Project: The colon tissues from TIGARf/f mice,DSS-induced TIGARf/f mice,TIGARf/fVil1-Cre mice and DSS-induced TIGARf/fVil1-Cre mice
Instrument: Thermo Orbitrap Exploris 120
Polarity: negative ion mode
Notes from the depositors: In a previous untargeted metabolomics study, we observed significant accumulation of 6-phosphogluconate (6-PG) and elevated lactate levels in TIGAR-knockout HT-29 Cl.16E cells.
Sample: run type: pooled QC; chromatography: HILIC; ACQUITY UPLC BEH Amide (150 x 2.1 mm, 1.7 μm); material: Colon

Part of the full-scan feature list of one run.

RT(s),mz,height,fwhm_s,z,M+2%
49,109.029,3.0e5,2,-,-
49,439.286,1.6e5,5,-,-
49,416.153,2.6e5,1,-,-
49,479.354,1.5e5,2,-,-
49,518.267,1.5e5,2,-,-
50,351.018,3.7e5,1,1,-
50,244.997,2.0e5,2,-,-
50,230.997,9.6e5,2,-,-
50,215.002,4.7e5,2,-,-
50,335.060,4.7e5,2,1,-
50,462.205,2.3e5,2,-,-
50,465.340,2.3e5,1,-,-
50,151.040,2.3e5,2,-,-
50,184.984,2.0e5,1,-,-
50,269.045,2.6e5,1,-,-
50,408.003,1.5e5,1,-,-
50,349.241,1.4e5,3,-,-
50,377.992,3.9e5,2,1,-
50,534.262,3.3e5,2,1,-
50,295.839,2.4e5,2,-,-
50,503.229,1.9e5,2,-,-
50,230.013,1.8e5,1,-,-
50,320.036,1.5e5,2,-,-
51,355.191,9.2e5,2,1,-
51,197.020,7.0e5,2,-,-
51,245.013,5.5e5,1,-,-
51,232.987,1.7e5,2,-,-
51,661.439,1.1e6,2,1,12
51,377.070,5.8e5,2,1,-
51,365.236,2.1e5,1,-,-
51,438.101,2.0e5,1,-,-
51,403.213,1.7e5,1,-,-
51,307.195,2.9e5,2,-,-
52,365.033,2.2e5,2,-,-
52,366.028,8.2e5,2,1,-
52,378.156,7.2e5,1,1,-
52,355.158,6.5e5,2,-,-
52,419.208,2.9e5,1,-,-
52,457.185,2.6e5,1,-,-
52,137.967,1.9e5,1,-,-
52,79.957,4.6e5,1,-,-
52,173.991,3.0e5,1,-,-
52,279.164,8.9e5,2,-,-
52,257.969,6.1e5,1,-,-
52,323.190,4.5e5,1,-,-
52,571.259,3.2e5,1,-,-
52,485.068,2.1e5,1,-,-
52,96.958,2.0e5,2,-,-
52,409.263,1.9e5,1,-,-
53,350.125,1.3e6,2,-,-
53,558.260,8.7e5,2,1,-
53,637.289,6.9e5,2,1,-
53,391.177,4.4e5,2,-,-
53,457.250,4.0e5,1,-,-
53,458.258,3.2e5,1,-,-
53,118.322,2.3e5,1,-,-
53,323.107,2.3e5,1,-,-
53,918.190,1.9e5,1,-,-
53,366.099,1.8e5,1,-,-
53,531.242,1.8e5,1,-,-
53,607.518,1.6e5,2,-,-
53,641.091,6.8e5,2,1,20
53,629.311,5.4e5,1,-,-
53,753.441,3.0e5,1,-,-
53,851.203,2.9e5,1,-,-
53,731.459,2.8e5,1,-,-
53,937.580,2.7e5,2,1,-
53,854.177,2.5e5,1,-,-
53,683.101,2.3e5,2,-,-
53,511.157,2.2e5,1,-,-
53,479.320,2.0e5,1,-,-
53,96.960,1.9e5,2,-,-
53,394.151,1.7e5,2,-,-
53,915.213,1.7e5,1,-,-
53,363.017,1.2e6,1,-,-
53,915.598,7.8e5,2,1,28
53,723.178,6.7e5,1,-,-
53,726.152,6.5e5,1,-,-
53,550.282,6.5e5,2,1,-
53,787.191,6.4e5,1,-,-
53,477.304,5.7e5,1,-,-
53,790.165,5.2e5,1,-,-
53,563.281,4.0e5,1,-,-
53,429.154,3.4e5,1,-,-
53,285.134,3.2e5,1,-,-
53,367.230,1.8e5,4,-,-
53,395.261,1.5e5,4,-,-
54,659.166,9.8e5,2,-,-
54,153.019,9.0e5,2,-,-
54,224.021,5.8e5,2,-,-
54,239.887,5.1e5,2,-,-
54,662.140,4.4e5,2,-,-
54,711.286,3.8e5,1,-,-
54,461.273,3.5e5,2,-,-
54,675.161,2.8e5,1,-,-
54,337.039,2.7e5,2,-,-
54,335.023,2.7e5,3,-,-
54,677.403,2.4e5,2,-,-
54,157.872,2.2e5,2,-,-
54,166.040,1.5e5,1,-,-
54,313.078,9.5e5,3,1,-
54,180.879,5.4e5,2,-,-
54,646.347,5.0e5,1,-,-
54,232.859,4.5e5,1,-,-
54,346.177,4.1e5,1,-,-
54,611.148,2.8e5,1,-,-
54,477.246,1.6e5,1,-,-
54,298.047,1.5e5,1,-,-
54,178.880,1.2e6,2,-,-
54,595.153,1.1e6,1,-,-
54,580.339,6.8e5,1,1,-
54,546.947,5.2e5,1,-,-
54,510.988,5.1e5,1,-,-
54,367.215,5.0e5,1,-,-
54,512.985,4.9e5,1,-,-
54,484.929,4.5e5,1,-,-
54,547.136,4.5e5,1,-,-
54,698.286,4.3e5,1,-,-
54,544.949,4.1e5,1,-,-
54,486.925,3.8e5,1,-,-
54,598.128,3.8e5,2,-,-
54,450.967,3.6e5,1,-,-
54,560.963,3.5e5,1,-,-
54,461.015,3.0e5,1,-,-
54,563.937,3.0e5,1,-,-
54,525.004,3.0e5,1,-,-
54,583.883,2.9e5,2,-,-
54,452.964,2.8e5,1,-,-
54,561.941,2.4e5,2,-,-
54,585.879,2.4e5,1,-,-
54,520.886,2.4e5,1,-,-
54,275.023,2.3e5,1,-,-
54,554.337,2.3e5,2,-,-
54,488.922,2.1e5,1,-,-
54,565.934,2.0e5,1,-,-
54,407.295,1.3e6,2,1,-
54,531.141,1.2e6,1,1,-
54,422.936,1.0e6,1,-,-
54,436.951,9.7e5,1,-,-
54,458.894,9.2e5,1,1,57
54,424.933,9.0e5,1,1,57
54,496.972,8.0e5,1,-,-
54,472.910,8.0e5,1,1,61
54,438.948,7.6e5,1,-,-
54,482.957,7.6e5,1,-,-
54,456.897,7.6e5,1,-,-
54,470.913,7.0e5,1,-,-
54,535.906,6.9e5,1,-,-
54,484.954,6.7e5,1,-,-
54,463.011,6.7e5,1,-,-
54,498.970,6.4e5,2,-,-
54,533.909,5.7e5,1,-,-
54,499.947,5.4e5,1,-,-
54,530.934,5.3e5,1,-,-
54,532.931,5.2e5,1,-,-
54,440.946,5.1e5,1,-,-
54,435.203,5.0e5,1,-,-
54,678.296,4.9e5,1,-,-
54,518.915,4.7e5,1,-,-
54,420.938,4.7e5,1,-,-
54,549.922,4.6e5,1,-,-
54,501.944,4.3e5,1,-,-
54,547.925,4.2e5,1,-,-
54,465.009,4.1e5,1,-,-
54,534.928,4.0e5,1,-,-
54,537.902,3.8e5,1,-,-
54,500.967,3.7e5,1,-,-
54,486.950,3.7e5,1,-,-
54,448.996,3.6e5,1,-,-
54,506.871,3.5e5,1,-,-
54,434.954,3.5e5,1,-,-
54,494.976,3.5e5,1,-,-
54,490.858,3.2e5,1,-,-
54,480.960,3.2e5,1,-,-
54,492.855,3.1e5,1,-,-
54,515.960,3.0e5,1,-,-
54,513.963,3.0e5,1,-,-
54,468.916,2.9e5,1,-,-
54,503.941,2.8e5,1,-,-
54,404.987,2.7e5,1,-,-
54,551.918,2.7e5,2,-,-
54,462.888,2.7e5,1,-,-
54,581.886,2.6e5,1,-,-
54,597.898,2.4e5,1,-,-
54,479.957,2.1e5,1,-,-
54,515.915,2.1e5,1,-,-
54,571.863,2.0e5,1,-,-
54,467.005,1.9e5,1,-,-
54,190.884,1.8e5,2,-,-
55,408.920,8.9e5,1,-,-
55,410.917,8.1e5,1,-,-
55,395.244,7.6e5,3,-,-
55,442.881,6.8e5,1,-,-
55,444.878,6.8e5,1,-,-
55,412.914,5.7e5,1,-,-
55,396.902,5.6e5,1,-,-
55,224.028,5.6e5,3,-,-
55,521.890,5.2e5,1,-,-
55,475.310,5.2e5,2,-,-
55,761.413,4.8e5,2,-,-
55,519.892,4.3e5,1,-,-
55,487.929,4.2e5,2,-,-
55,467.128,4.1e5,1,-,-
55,471.916,4.0e5,1,-,-
55,485.932,4.0e5,1,-,-
55,446.875,4.0e5,1,-,-
55,406.923,3.9e5,1,-,-
55,430.863,3.8e5,1,-,-
55,516.918,3.8e5,1,-,-
55,470.937,3.7e5,1,-,-
55,374.959,3.6e5,1,-,-
55,450.992,3.5e5,1,-,-
55,240.059,3.5e5,2,-,-
55,507.874,3.4e5,1,-,-
55,454.900,3.2e5,1,-,-
55,523.887,3.2e5,1,-,-
55,376.956,3.0e5,1,-,-
55,569.867,2.8e5,1,-,-
55,489.926,2.3e5,1,-,-
55,241.056,2.2e5,2,-,-
55,545.297,1.3e6,2,1,-
55,667.332,1.1e6,1,1,-
55,407.247,8.2e5,1,-,-
55,577.233,7.5e5,2,1,-
55,159.082,6.2e5,2,-,-
55,394.904,5.9e5,1,-,-
55,203.002,5.0e5,1,-,-
55,553.242,4.8e5,1,-,-
55,337.217,3.8e5,2,-,-
55,432.983,2.6e5,1,-,-
55,392.907,2.6e5,1,-,-
55,211.947,1.8e5,1,-,-
55,459.278,1.1e6,1,-,-
55,431.246,8.9e5,1,-,-
55,163.109,7.9e5,2,-,-
55,159.085,7.7e5,2,-,-
55,179.108,7.5e5,3,-,-
55,459.230,5.7e5,2,-,-
55,777.408,4.4e5,1,-,-
55,338.225,4.3e5,2,-,-
56,233.971,1.1e6,2,-,-
56,449.203,6.3e5,2,-,-
56,560.188,6.1e5,2,-,-
56,457.263,4.3e5,1,-,-
56,447.063,3.7e5,2,-,-
56,561.287,3.4e5,1,-,-
56,325.218,1.3e6,2,-,-
56,607.254,1.3e6,2,1,-
56,483.219,1.0e6,1,-,-
56,777.484,1.0e6,1,-,-
56,162.982,9.1e5,2,-,-
56,110.813,9.1e5,1,-,-
56,393.249,6.7e5,1,-,-
56,486.252,5.4e5,1,-,-
56,84.009,5.0e5,2,-,-
56,465.229,5.0e5,2,-,-
56,289.181,4.9e5,1,-,-
56,369.205,4.6e5,3,-,-
56,559.189,4.2e5,1,-,-
56,546.220,3.9e5,1,-,-
56,607.509,3.8e5,3,-,-
56,929.456,1.1e6,1,-,-
56,119.994,8.7e5,2,-,-
56,149.010,6.5e5,1,-,-
56,343.025,6.1e5,2,-,-
56,411.242,5.6e5,2,-,-
56,543.172,5.3e5,2,-,-
56,120.032,5.1e5,245,-,-
56,567.285,4.8e5,1,-,-
56,635.479,1.2e6,1,1,-
56,219.175,8.3e5,2,-,-
56,401.200,7.6e5,1,-,-
56,698.474,6.7e5,2,-,-
56,119.947,4.6e5,4,-,-
56,231.944,4.6e5,4,-,-
56,225.927,3.1e5,5,-,-
56,236.105,2.7e5,2,-,-
57,281.158,8.2e5,1,-,-
57,495.173,8.0e5,1,-,-
57,413.158,7.8e5,1,-,-
57,335.154,6.1e5,1,-,-
57,519.245,1.1e6,2,-,-
57,373.045,1.1e6,2,1,-
57,402.232,9.7e5,1,-,-
57,353.213,6.1e5,6,-,-
57,555.222,4.1e5,1,-,-
57,239.128,2.6e5,1,-,-
57,337.206,2.1e5,1,-,-
57,726.302,1.2e6,1,1,30
57,283.170,1.0e6,1,-,-
57,827.183,5.9e5,1,-,-
57,162.903,3.5e5,1,-,-
57,377.217,2.7e5,1,-,-
57,209.020,2.7e5,1,-,-
57,170.833,1.6e5,1,-,-
57,132.868,1.6e5,1,-,-
57,469.284,1.1e6,2,1,-
57,255.021,1.1e6,2,-,-
57,762.508,7.7e5,2,1,-
57,611.096,6.6e5,1,-,-
57,277.166,5.6e5,1,-,-
57,235.170,5.2e5,2,-,-
57,475.261,5.0e5,1,-,-
57,167.144,4.2e5,1,-,-
57,284.268,3.1e5,1,-,-
57,314.928,2.1e5,1,-,-
58,431.259,1.2e6,1,-,-
58,424.177,9.5e5,2,-,-
58,580.340,9.0e5,1,-,-
58,457.226,8.3e5,1,-,-
58,203.002,5.5e5,2,-,-
58,315.182,4.9e5,1,-,-
58,415.231,4.2e5,1,-,-
58,225.111,3.8e5,4,-,-
58,489.277,3.8e5,2,-,-
58,358.946,3.3e5,5,-,-
58,299.166,2.6e5,1,-,-
58,89.024,2.3e5,1,-,-
58,276.943,2.1e5,1,-,-
58,395.244,7.4e5,1,-,-
58,263.165,4.2e5,1,-,-
58,651.475,3.6e5,1,-,-
58,218.877,3.4e5,4,-,-
58,437.177,3.2e5,2,-,-
58,427.215,1.3e6,1,-,-
58,225.025,9.9e5,2,-,-
58,285.134,9.9e5,2,-,-
58,418.105,6.0e5,2,-,-
58,500.108,4.1e5,2,-,-
58,738.508,3.6e5,2,-,-
58,740.523,3.5e5,3,-,-
59,410.161,1.3e6,3,-,-
59,224.028,1.2e6,2,-,-
59,75.292,1.2e6,2,-,-
59,217.072,1.1e6,2,-,-
59,557.406,8.7e5,2,1,-
59,240.059,8.2e5,1,-,-
59,305.159,7.5e5,2,-,-
59,241.056,7.5e5,1,-,-
59,383.156,5.8e5,2,-,-
59,475.237,5.2e5,1,-,-
59,167.878,4.8e5,4,-,-
59,908.406,4.6e5,2,-,-
59,342.198,4.4e5,3,-,-
59,421.153,4.3e5,2,-,-
59,379.143,3.6e5,2,-,-
59,217.878,3.5e5,10,-,-
59,242.176,3.4e5,3,-,-
59,273.134,3.4e5,4,-,-
59,156.991,3.4e5,3,-,-
59,715.454,3.4e5,1,-,-
59,165.092,3.1e5,2,-,-
59,495.245,2.4e5,2,-,-
59,526.281,1.2e6,2,-,-
59,299.026,7.7e5,2,-,-
59,401.090,7.6e5,2,-,-
59,234.150,7.3e5,2,-,-
59,410.221,6.4e5,2,-,-
59,91.030,5.5e5,1,-,-
59,483.314,5.5e5,3,-,-
59,134.895,5.1e5,3,-,-
59,423.161,4.6e5,2,-,-
59,371.066,4.1e5,2,-,-
59,495.315,3.4e5,3,-,-
59,171.022,3.1e5,2,-,-
59,169.877,2.6e5,11,-,-
59,248.166,1.1e6,1,-,-
59,195.139,4.5e5,3,-,-
59,173.987,4.2e5,1,-,-
59,75.009,3.6e5,6,-,-
59,489.190,7.2e5,4,-,-
59,465.322,6.5e5,1,-,-
59,136.999,5.5e5,1,-,-
59,193.027,4.5e5,1,-,-
60,209.155,1.0e6,5,1,-
60,413.246,6.3e5,2,-,-
60,183.013,5.5e5,5,-,-
60,716.365,5.5e5,1,-,-
60,420.275,5.5e5,1,-,-
60,171.885,3.9e5,10,-,-
60,475.343,3.1e5,1,-,-
60,459.242,3.0e5,1,-,-
60,237.150,2.7e5,1,-,-
60,447.064,2.4e5,1,-,-
60,223.954,2.4e5,7,-,-
60,287.140,2.0e5,7,-,-
60,192.856,1.7e5,5,-,-
60,295.839,1.7e5,1,-,-
60,196.994,1.6e5,6,-,-
60,475.175,6.2e5,3,-,-
60,209.068,5.2e5,1,-,-
60,259.119,4.7e5,1,-,-
60,198.904,3.8e5,9,-,-
60,659.342,3.6e5,2,-,-
60,475.325,3.5e5,2,-,-
60,191.108,2.9e5,1,-,-
60,645.326,2.4e5,2,-,-
60,254.961,2.4e5,1,-,-
60,369.127,1.7e5,3,-,-
60,641.090,1.5e5,7,-,-
